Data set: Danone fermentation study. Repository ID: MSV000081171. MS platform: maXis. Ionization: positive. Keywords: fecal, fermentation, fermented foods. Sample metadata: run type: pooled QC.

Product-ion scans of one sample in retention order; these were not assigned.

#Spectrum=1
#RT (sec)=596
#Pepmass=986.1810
986.189 -> I=100
982.125 -> I=34
969.813 -> I=31
966.162 -> I=36
965.672 -> I=59
772.801 -> I=27
681.465 -> I=27
563.378 -> I=25
291.214 -> I=36
233.174 -> I=39
203.127 -> I=40
186.121 -> I=64
175.140 -> I=26
117.090 -> I=51

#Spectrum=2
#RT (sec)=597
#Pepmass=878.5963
878.593 -> I=100
876.801 -> I=5
876.746 -> I=4
876.626 -> I=38
876.554 -> I=6
876.124 -> I=21
875.112 -> I=6
875.074 -> I=4
874.595 -> I=5
874.365 -> I=4
856.101 -> I=12
828.085 -> I=5
157.119 -> I=4
87.043 -> I=4

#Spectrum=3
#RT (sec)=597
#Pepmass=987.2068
987.205 -> I=100
984.199 -> I=64
983.701 -> I=58
967.178 -> I=37
966.644 -> I=31
966.170 -> I=72
445.283 -> I=28
402.201 -> I=36
337.100 -> I=32
331.216 -> I=40
203.126 -> I=40
115.074 -> I=28
87.043 -> I=44
81.032 -> I=29

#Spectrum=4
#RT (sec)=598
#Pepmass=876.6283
876.622 -> I=83
875.098 -> I=24
874.921 -> I=13
874.591 -> I=29
874.114 -> I=50
873.582 -> I=100
873.075 -> I=65
872.949 -> I=11
872.571 -> I=57
856.100 -> I=17
855.592 -> I=18
850.575 -> I=14
554.383 -> I=16
527.388 -> I=12

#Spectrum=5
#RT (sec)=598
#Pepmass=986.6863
986.685 -> I=100
984.704 -> I=23
983.714 -> I=20
966.652 -> I=14
966.178 -> I=28
965.656 -> I=15
417.242 -> I=12
389.752 -> I=15
337.104 -> I=16
186.122 -> I=14
175.128 -> I=30
117.089 -> I=21
87.042 -> I=42
81.016 -> I=12

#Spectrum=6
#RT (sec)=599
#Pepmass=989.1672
989.166 -> I=100
987.205 -> I=32
987.124 -> I=4
986.688 -> I=24
986.189 -> I=24
986.097 -> I=3
985.232 -> I=3
966.663 -> I=6
966.163 -> I=4
965.665 -> I=7
337.101 -> I=3
203.130 -> I=3
117.090 -> I=6
87.044 -> I=12

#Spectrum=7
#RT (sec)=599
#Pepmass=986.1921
986.185 -> I=100
984.205 -> I=32
983.711 -> I=16
982.126 -> I=13
966.675 -> I=32
966.158 -> I=31
965.658 -> I=44
902.586 -> I=12
901.608 -> I=14
261.170 -> I=11
242.199 -> I=13
115.071 -> I=16
101.096 -> I=17
87.043 -> I=61

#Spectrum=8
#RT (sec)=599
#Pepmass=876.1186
876.115 -> I=39
874.587 -> I=28
874.108 -> I=44
873.601 -> I=67
873.083 -> I=100
872.579 -> I=46
858.075 -> I=10
856.100 -> I=27
855.597 -> I=19
855.249 -> I=14
827.094 -> I=12
590.732 -> I=11
559.518 -> I=19
293.706 -> I=14

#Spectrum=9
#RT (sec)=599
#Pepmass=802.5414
802.536 -> I=100
800.890 -> I=18
800.550 -> I=34
800.458 -> I=9
799.560 -> I=10
799.237 -> I=9
797.276 -> I=7
744.814 -> I=9
733.511 -> I=8
719.486 -> I=8
302.720 -> I=9
200.125 -> I=12
197.113 -> I=9
87.043 -> I=18

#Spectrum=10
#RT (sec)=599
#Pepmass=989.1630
989.161 -> I=100
987.196 -> I=21
986.686 -> I=25
986.181 -> I=23
967.181 -> I=4
966.646 -> I=5
966.161 -> I=7
965.667 -> I=5
902.109 -> I=2
337.105 -> I=4
175.133 -> I=2
117.091 -> I=4
99.078 -> I=2
87.042 -> I=9

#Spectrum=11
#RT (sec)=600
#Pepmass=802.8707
802.870 -> I=100
801.223 -> I=40
800.896 -> I=59
800.566 -> I=26
799.641 -> I=12
799.578 -> I=12
796.470 -> I=10
770.552 -> I=11
429.285 -> I=13
337.102 -> I=13
200.122 -> I=11
117.092 -> I=33
87.043 -> I=16
81.031 -> I=13

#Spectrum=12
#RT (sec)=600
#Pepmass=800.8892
800.890 -> I=84
799.238 -> I=35
796.925 -> I=24
796.871 -> I=25
745.512 -> I=23
648.420 -> I=31
626.903 -> I=22
530.346 -> I=27
399.243 -> I=25
337.101 -> I=37
295.862 -> I=28
187.131 -> I=24
87.044 -> I=100
81.032 -> I=41

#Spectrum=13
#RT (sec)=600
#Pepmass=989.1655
989.162 -> I=100
987.367 -> I=2
987.199 -> I=22
986.991 -> I=2
986.689 -> I=26
986.189 -> I=23
985.248 -> I=2
966.661 -> I=4
966.164 -> I=6
965.681 -> I=4
302.710 -> I=1
186.122 -> I=2
117.088 -> I=2
87.043 -> I=7

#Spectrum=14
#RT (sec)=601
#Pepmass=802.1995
802.211 -> I=100
800.601 -> I=16
800.551 -> I=24
800.334 -> I=8
799.468 -> I=14
799.238 -> I=11
788.185 -> I=8
787.194 -> I=8
773.849 -> I=8
658.656 -> I=8
496.841 -> I=8
337.111 -> I=19
117.090 -> I=12
87.044 -> I=16

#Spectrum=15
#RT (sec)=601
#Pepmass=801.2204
801.227 -> I=100
799.549 -> I=39
799.242 -> I=30
798.879 -> I=37
798.550 -> I=35
759.530 -> I=23
648.204 -> I=23
323.092 -> I=29
244.161 -> I=26
244.122 -> I=27
229.142 -> I=30
203.129 -> I=34
200.117 -> I=23
87.043 -> I=65

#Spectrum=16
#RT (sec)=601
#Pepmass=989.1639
989.167 -> I=100
987.195 -> I=25
987.047 -> I=2
986.685 -> I=30
986.187 -> I=20
967.175 -> I=2
966.663 -> I=3
966.170 -> I=3
965.655 -> I=6
936.629 -> I=2
389.252 -> I=2
203.127 -> I=3
200.122 -> I=2
87.043 -> I=9

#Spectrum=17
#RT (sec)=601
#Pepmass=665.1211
665.121 -> I=70
663.464 -> I=47
661.460 -> I=48
389.249 -> I=38
296.192 -> I=41
273.179 -> I=43
258.166 -> I=37
229.141 -> I=85
200.122 -> I=37
186.124 -> I=54
175.134 -> I=54
117.091 -> I=100
87.045 -> I=49
81.031 -> I=88

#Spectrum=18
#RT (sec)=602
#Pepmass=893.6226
893.624 -> I=100
891.663 -> I=20
891.615 -> I=18
891.125 -> I=31
888.620 -> I=9
842.267 -> I=15
670.454 -> I=10
621.416 -> I=11
353.901 -> I=10
265.701 -> I=14
200.127 -> I=11
117.090 -> I=23
91.011 -> I=9
87.040 -> I=11

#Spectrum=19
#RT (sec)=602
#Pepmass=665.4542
665.463 -> I=100
663.460 -> I=34
651.777 -> I=31
331.205 -> I=30
313.201 -> I=29
287.691 -> I=33
286.864 -> I=44
247.829 -> I=35
233.169 -> I=54
215.142 -> I=36
200.122 -> I=35
145.082 -> I=27
117.091 -> I=31
87.046 -> I=36

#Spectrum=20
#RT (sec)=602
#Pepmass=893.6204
893.624 -> I=100
891.659 -> I=25
891.139 -> I=18
841.917 -> I=10
738.529 -> I=9
584.913 -> I=9
559.528 -> I=9
545.376 -> I=10
394.742 -> I=11
369.311 -> I=9
365.222 -> I=15
350.958 -> I=9
313.880 -> I=10
233.143 -> I=10

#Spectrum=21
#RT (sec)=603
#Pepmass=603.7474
603.747 -> I=61
601.546 -> I=100
600.444 -> I=42
413.005 -> I=41
406.208 -> I=42
371.246 -> I=62
369.898 -> I=46
366.149 -> I=58
325.704 -> I=45
324.858 -> I=42
293.192 -> I=39
269.006 -> I=49
206.133 -> I=41
175.131 -> I=45

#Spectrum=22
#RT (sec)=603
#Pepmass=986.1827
986.187 -> I=100
984.214 -> I=38
983.721 -> I=11
967.161 -> I=18
966.679 -> I=17
966.167 -> I=70
965.662 -> I=52
937.151 -> I=13
533.329 -> I=11
203.131 -> I=28
200.125 -> I=13
198.124 -> I=11
87.043 -> I=59
81.031 -> I=15

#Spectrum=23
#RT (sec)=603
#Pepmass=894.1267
894.135 -> I=100
892.140 -> I=10
891.733 -> I=10
891.660 -> I=23
891.141 -> I=9
890.665 -> I=7
866.607 -> I=8
857.388 -> I=6
839.135 -> I=10
820.589 -> I=6
729.051 -> I=6
727.889 -> I=7
658.227 -> I=6
206.144 -> I=8

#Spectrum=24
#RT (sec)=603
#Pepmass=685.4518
683.451 -> I=100
682.465 -> I=50
682.390 -> I=47
682.132 -> I=57
612.414 -> I=54
534.936 -> I=40
448.295 -> I=48
365.138 -> I=50
337.100 -> I=67
294.825 -> I=41
215.142 -> I=35
175.134 -> I=50
117.088 -> I=64
87.043 -> I=38

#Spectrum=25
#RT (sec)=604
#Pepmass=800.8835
800.875 -> I=86
799.221 -> I=56
797.554 -> I=44
684.473 -> I=43
475.347 -> I=35
475.290 -> I=46
411.942 -> I=35
255.154 -> I=100
233.174 -> I=34
229.143 -> I=46
203.125 -> I=60
200.123 -> I=40
107.959 -> I=42
87.045 -> I=77

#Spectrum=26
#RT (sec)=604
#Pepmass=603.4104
603.414 -> I=100
601.751 -> I=8
601.560 -> I=20
600.437 -> I=12
365.141 -> I=11
351.233 -> I=9
337.105 -> I=15
300.975 -> I=10
298.967 -> I=9
261.178 -> I=8
115.072 -> I=9
101.072 -> I=12
99.079 -> I=16
87.042 -> I=8

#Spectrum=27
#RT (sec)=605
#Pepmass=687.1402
687.143 -> I=65
685.436 -> I=100
684.820 -> I=10
684.460 -> I=13
683.952 -> I=10
667.760 -> I=7
460.993 -> I=5
403.237 -> I=8
349.331 -> I=7
233.177 -> I=6
226.951 -> I=7
117.094 -> I=5
99.081 -> I=8
81.023 -> I=6

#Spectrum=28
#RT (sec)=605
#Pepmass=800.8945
800.894 -> I=100
799.243 -> I=18
797.245 -> I=14
597.391 -> I=13
539.309 -> I=14
417.075 -> I=13
380.240 -> I=13
316.208 -> I=15
244.162 -> I=17
203.124 -> I=21
186.126 -> I=16
117.092 -> I=17
87.045 -> I=52
81.030 -> I=17

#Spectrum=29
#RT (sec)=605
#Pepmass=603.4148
603.410 -> I=100
601.563 -> I=10
600.426 -> I=6
473.311 -> I=6
429.288 -> I=8
337.102 -> I=8
235.160 -> I=12
226.948 -> I=6
214.142 -> I=5
206.138 -> I=11
157.130 -> I=6
145.085 -> I=6
101.071 -> I=7
81.035 -> I=6

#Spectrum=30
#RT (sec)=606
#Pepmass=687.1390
687.138 -> I=100
685.439 -> I=89
684.804 -> I=8
684.445 -> I=9
667.803 -> I=7
667.447 -> I=7
487.326 -> I=6
445.281 -> I=6
331.233 -> I=6
267.171 -> I=6
186.124 -> I=8
117.090 -> I=14
87.045 -> I=12
81.032 -> I=6

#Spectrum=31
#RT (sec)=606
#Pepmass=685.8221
685.826 -> I=49
683.435 -> I=52
683.139 -> I=48
667.101 -> I=65
661.451 -> I=67
588.168 -> I=41
468.332 -> I=43
360.242 -> I=41
337.106 -> I=48
259.183 -> I=54
175.130 -> I=62
157.109 -> I=42
117.092 -> I=100
87.044 -> I=72

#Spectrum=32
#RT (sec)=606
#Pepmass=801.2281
801.224 -> I=100
799.544 -> I=29
799.237 -> I=44
798.698 -> I=15
797.644 -> I=18
797.531 -> I=22
766.502 -> I=15
714.460 -> I=15
337.106 -> I=29
287.184 -> I=16
157.121 -> I=19
117.090 -> I=21
87.044 -> I=82
81.028 -> I=20

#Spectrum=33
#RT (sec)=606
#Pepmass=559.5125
559.519 -> I=100
557.504 -> I=20
557.344 -> I=5
557.266 -> I=6
556.886 -> I=6
556.372 -> I=5
515.312 -> I=9
514.355 -> I=6
489.681 -> I=5
457.283 -> I=6
338.125 -> I=6
337.100 -> I=6
233.176 -> I=6
87.043 -> I=7

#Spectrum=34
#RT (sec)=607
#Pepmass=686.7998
686.803 -> I=100
684.680 -> I=7
684.443 -> I=15
683.457 -> I=11
680.151 -> I=15
438.305 -> I=8
371.698 -> I=8
302.209 -> I=6
235.162 -> I=8
233.169 -> I=8
117.090 -> I=17
87.046 -> I=8
81.032 -> I=26
80.951 -> I=8

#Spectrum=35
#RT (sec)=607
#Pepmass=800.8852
800.878 -> I=100
799.248 -> I=36
787.539 -> I=23
720.018 -> I=15
569.353 -> I=16
373.246 -> I=22
337.106 -> I=15
319.222 -> I=17
233.177 -> I=21
229.139 -> I=26
175.133 -> I=17
117.096 -> I=27
90.975 -> I=16
87.044 -> I=46

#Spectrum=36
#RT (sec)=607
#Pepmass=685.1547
683.525 -> I=62
683.418 -> I=65
682.536 -> I=48
671.145 -> I=44
409.275 -> I=47
340.745 -> I=48
331.228 -> I=59
233.175 -> I=53
175.129 -> I=68
162.995 -> I=53
117.088 -> I=65
115.074 -> I=74
87.044 -> I=100
81.031 -> I=66

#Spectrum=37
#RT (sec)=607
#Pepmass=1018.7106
1018.704 -> I=100
1016.739 -> I=20
1016.678 -> I=13
1016.227 -> I=30
1016.039 -> I=12
1015.713 -> I=21
1015.213 -> I=26
989.674 -> I=13
989.182 -> I=14
496.824 -> I=12
425.663 -> I=12
365.142 -> I=11
130.081 -> I=13
87.042 -> I=18

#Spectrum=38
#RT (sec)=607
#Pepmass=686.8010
686.802 -> I=100
685.149 -> I=12
684.813 -> I=6
684.477 -> I=10
683.943 -> I=8
683.474 -> I=4
683.441 -> I=5
305.872 -> I=4
273.187 -> I=10
215.145 -> I=8
175.134 -> I=9
117.089 -> I=8
87.043 -> I=6
81.032 -> I=5

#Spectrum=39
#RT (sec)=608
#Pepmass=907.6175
907.622 -> I=100
905.727 -> I=8
905.653 -> I=36
905.600 -> I=9
905.129 -> I=22
904.621 -> I=8
903.626 -> I=21
903.128 -> I=12
885.615 -> I=9
885.098 -> I=9
884.619 -> I=15
864.576 -> I=9
337.104 -> I=11
322.172 -> I=8

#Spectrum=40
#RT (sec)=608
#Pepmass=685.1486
685.153 -> I=93
338.106 -> I=35
337.102 -> I=39
306.208 -> I=36
286.861 -> I=38
267.172 -> I=64
244.164 -> I=40
229.146 -> I=41
215.143 -> I=100
186.119 -> I=42
175.131 -> I=42
117.089 -> I=53
101.095 -> I=62
81.031 -> I=64

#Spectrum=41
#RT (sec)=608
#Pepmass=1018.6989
1018.696 -> I=100
1016.730 -> I=14
1016.649 -> I=8
1016.237 -> I=19
1015.711 -> I=21
1015.221 -> I=15
1014.893 -> I=6
994.944 -> I=6
930.616 -> I=6
845.074 -> I=6
719.487 -> I=7
235.142 -> I=6
115.080 -> I=9
87.044 -> I=22

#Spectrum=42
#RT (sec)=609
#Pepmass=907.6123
907.613 -> I=100
905.631 -> I=21
905.136 -> I=12
904.627 -> I=15
904.123 -> I=7
903.627 -> I=8
903.101 -> I=12
887.121 -> I=8
884.608 -> I=10
431.780 -> I=7
338.113 -> I=10
224.088 -> I=7
157.121 -> I=18
99.083 -> I=7

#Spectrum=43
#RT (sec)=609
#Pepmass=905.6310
905.638 -> I=53
903.623 -> I=38
903.112 -> I=51
902.630 -> I=100
902.095 -> I=76
901.605 -> I=79
901.524 -> I=19
885.631 -> I=17
885.120 -> I=20
879.103 -> I=14
863.601 -> I=13
337.104 -> I=15
157.119 -> I=23
87.043 -> I=27

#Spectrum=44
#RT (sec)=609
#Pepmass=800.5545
800.551 -> I=100
798.888 -> I=44
796.543 -> I=30
787.354 -> I=32
666.513 -> I=28
475.280 -> I=32
432.305 -> I=33
373.921 -> I=34
337.110 -> I=36
233.175 -> I=38
117.090 -> I=32
101.078 -> I=36
87.044 -> I=64
81.029 -> I=28

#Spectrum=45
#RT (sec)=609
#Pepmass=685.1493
685.142 -> I=67
683.449 -> I=67
682.533 -> I=40
681.482 -> I=48
338.113 -> I=42
295.855 -> I=40
267.182 -> I=58
247.830 -> I=48
200.977 -> I=37
186.126 -> I=92
117.090 -> I=100
115.079 -> I=40
87.044 -> I=67
81.030 -> I=95

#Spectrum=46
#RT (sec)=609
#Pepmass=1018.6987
1018.701 -> I=100
1017.173 -> I=5
1016.729 -> I=18
1016.238 -> I=26
1015.699 -> I=27
1015.207 -> I=25
1015.082 -> I=4
996.200 -> I=5
995.089 -> I=5
986.549 -> I=4
931.113 -> I=6
387.236 -> I=4
337.099 -> I=4
87.042 -> I=14

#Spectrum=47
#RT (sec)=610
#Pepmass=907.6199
907.618 -> I=100
905.648 -> I=25
905.123 -> I=12
904.073 -> I=6
903.628 -> I=13
903.114 -> I=7
885.630 -> I=5
885.089 -> I=6
884.600 -> I=6
863.549 -> I=6
429.276 -> I=9
337.116 -> I=10
170.960 -> I=5
157.121 -> I=7

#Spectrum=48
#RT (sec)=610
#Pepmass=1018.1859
1018.190 -> I=100
1016.638 -> I=4
1016.221 -> I=17
1016.141 -> I=4
1016.058 -> I=5
1015.703 -> I=28
1015.317 -> I=3
1015.202 -> I=26
1014.253 -> I=3
995.687 -> I=4
994.672 -> I=3
337.111 -> I=3
117.086 -> I=3
87.044 -> I=7

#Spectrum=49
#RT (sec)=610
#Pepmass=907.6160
907.617 -> I=100
905.647 -> I=25
905.136 -> I=27
905.093 -> I=6
904.645 -> I=7
904.606 -> I=6
904.148 -> I=6
903.602 -> I=8
903.125 -> I=7
884.620 -> I=7
337.101 -> I=7
273.207 -> I=6
157.122 -> I=8
87.041 -> I=7

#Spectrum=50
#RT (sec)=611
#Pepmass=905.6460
905.641 -> I=39
903.605 -> I=17
903.109 -> I=92
902.605 -> I=88
902.180 -> I=18
902.097 -> I=100
901.596 -> I=98
885.124 -> I=40
884.606 -> I=21
879.099 -> I=18
872.572 -> I=31
815.798 -> I=21
377.281 -> I=18
99.078 -> I=18

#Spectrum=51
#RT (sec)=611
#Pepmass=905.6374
903.629 -> I=43
903.120 -> I=64
902.615 -> I=86
902.108 -> I=100
901.600 -> I=69
885.121 -> I=25
880.279 -> I=26
879.625 -> I=27
879.076 -> I=25
873.076 -> I=21
826.580 -> I=25
623.538 -> I=19
429.288 -> I=21
157.121 -> I=32

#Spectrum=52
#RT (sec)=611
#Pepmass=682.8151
680.988 -> I=8
680.710 -> I=9
367.142 -> I=10
366.138 -> I=51
365.137 -> I=100
338.109 -> I=21
337.105 -> I=52
315.199 -> I=9
291.218 -> I=9
175.135 -> I=11
117.090 -> I=31
99.080 -> I=9
87.044 -> I=25
81.031 -> I=17

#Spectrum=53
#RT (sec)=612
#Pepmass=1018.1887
1018.190 -> I=100
1016.214 -> I=30
1015.713 -> I=32
1015.210 -> I=22
1014.224 -> I=4
995.680 -> I=5
995.207 -> I=7
994.671 -> I=6
966.157 -> I=2
765.493 -> I=3
417.250 -> I=2
337.115 -> I=3
87.043 -> I=11
81.034 -> I=2

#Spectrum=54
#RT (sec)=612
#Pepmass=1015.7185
1015.715 -> I=89
1013.242 -> I=15
1012.716 -> I=13
995.688 -> I=28
995.198 -> I=37
994.704 -> I=19
994.651 -> I=21
302.209 -> I=13
258.167 -> I=26
203.128 -> I=25
200.122 -> I=17
117.091 -> I=22
87.044 -> I=100
81.031 -> I=18

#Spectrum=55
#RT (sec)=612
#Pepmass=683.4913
371.243 -> I=37
366.142 -> I=99
365.136 -> I=100
338.109 -> I=73
337.100 -> I=51
316.205 -> I=36
267.180 -> I=36
233.178 -> I=56
215.149 -> I=59
200.122 -> I=41
175.133 -> I=37
117.092 -> I=60
87.044 -> I=85
81.032 -> I=60

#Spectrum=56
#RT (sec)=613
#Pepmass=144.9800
144.983 -> I=27
131.959 -> I=12
131.922 -> I=4
123.948 -> I=3
121.966 -> I=100
121.932 -> I=4
111.021 -> I=3

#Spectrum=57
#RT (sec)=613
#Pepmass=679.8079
677.799 -> I=5
677.483 -> I=5
677.405 -> I=37
631.394 -> I=5
366.138 -> I=19
365.136 -> I=100
338.109 -> I=12
337.104 -> I=53
233.173 -> I=7
200.121 -> I=4
175.132 -> I=5
117.091 -> I=7
87.044 -> I=11
81.032 -> I=7

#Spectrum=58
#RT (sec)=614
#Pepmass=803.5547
803.548 -> I=100
801.899 -> I=31
801.562 -> I=39
801.411 -> I=11
801.241 -> I=27
800.878 -> I=68
800.549 -> I=22
799.554 -> I=15
714.487 -> I=15
686.442 -> I=11
310.938 -> I=12
305.875 -> I=13
233.188 -> I=18
87.043 -> I=38

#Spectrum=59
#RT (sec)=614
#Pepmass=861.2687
861.260 -> I=100
859.733 -> I=12
859.614 -> I=16
859.258 -> I=28
858.922 -> I=18
858.585 -> I=33
802.874 -> I=11
456.982 -> I=10
365.143 -> I=11
331.226 -> I=16
229.145 -> I=13
186.125 -> I=15
123.047 -> I=12
99.074 -> I=11

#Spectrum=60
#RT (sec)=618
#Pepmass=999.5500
686.436 -> I=11
685.436 -> I=13
338.106 -> I=17
337.104 -> I=100
